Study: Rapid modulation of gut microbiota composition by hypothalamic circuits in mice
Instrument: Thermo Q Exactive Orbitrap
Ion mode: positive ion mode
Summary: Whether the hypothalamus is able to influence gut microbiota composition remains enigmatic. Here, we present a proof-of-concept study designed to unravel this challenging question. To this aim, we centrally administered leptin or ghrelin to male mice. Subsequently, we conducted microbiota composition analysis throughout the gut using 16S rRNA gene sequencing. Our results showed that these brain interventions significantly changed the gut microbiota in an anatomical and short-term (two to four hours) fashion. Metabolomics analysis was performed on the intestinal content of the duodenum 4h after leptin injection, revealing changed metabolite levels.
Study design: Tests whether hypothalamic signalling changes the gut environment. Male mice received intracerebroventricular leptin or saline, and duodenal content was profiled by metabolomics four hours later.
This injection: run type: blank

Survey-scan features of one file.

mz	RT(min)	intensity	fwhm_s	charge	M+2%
80.0325	24.19	2.1e4	36	-	-
216.1957	24.24	2.6e4	126	-	-
182.1386	24.24	2.0e4	42	-	-
139.1231	24.24	1.8e4	45	-	-
226.9513	24.24	1.7e4	29	-	-
94.1259	24.24	1.6e4	26	-	-
141.1134	24.30	4.9e5	20	-	-
79.9898	24.30	4.9e5	42	-	-
189.1233	24.30	8.8e4	23	-	-
222.1487	24.30	5.4e4	84	-	-
227.1389	24.30	4.2e4	20	-	-
231.1701	24.30	3.5e4	65	-	-
211.1076	24.30	3.0e4	71	-	-
376.3414	24.30	2.6e4	238	-	-
295.2263	24.30	2.6e4	26	-	-
109.0760	24.30	2.5e4	132	-	-
190.1074	24.30	2.5e4	74	-	-
196.1080	24.30	2.4e4	45	-	-
283.1033	24.30	2.2e4	81	-	-
124.0393	24.30	2.1e4	32	-	-
145.0971	24.30	1.8e4	58	-	-
115.0502	24.30	1.8e4	29	-	-
124.1122	24.30	1.8e4	42	-	-
476.3059	24.30	1.6e4	68	-	-
60.0447	24.35	1.7e5	170	-	-
208.1331	24.35	2.4e4	26	-	-
226.1647	24.35	2.3e4	90	-	-
174.1124	24.35	2.2e4	55	-	-
149.0710	24.35	2.1e4	52	-	-
121.0688	24.35	1.8e4	68	-	-
392.3152	24.35	1.3e4	32	-	-
75.0634	24.40	2.3e4	161	-	-
204.0867	24.40	2.0e4	36	-	-
214.1184	24.40	1.7e4	39	-	-
388.3414	24.40	1.5e4	39	-	-
114.0629	24.46	9.1e4	39	-	-
174.1237	24.46	2.1e4	77	-	-
228.2321	24.46	2.1e4	29	-	-
155.9738	24.51	3.2e4	556	-	-
244.1904	24.57	1.5e4	36	-	-
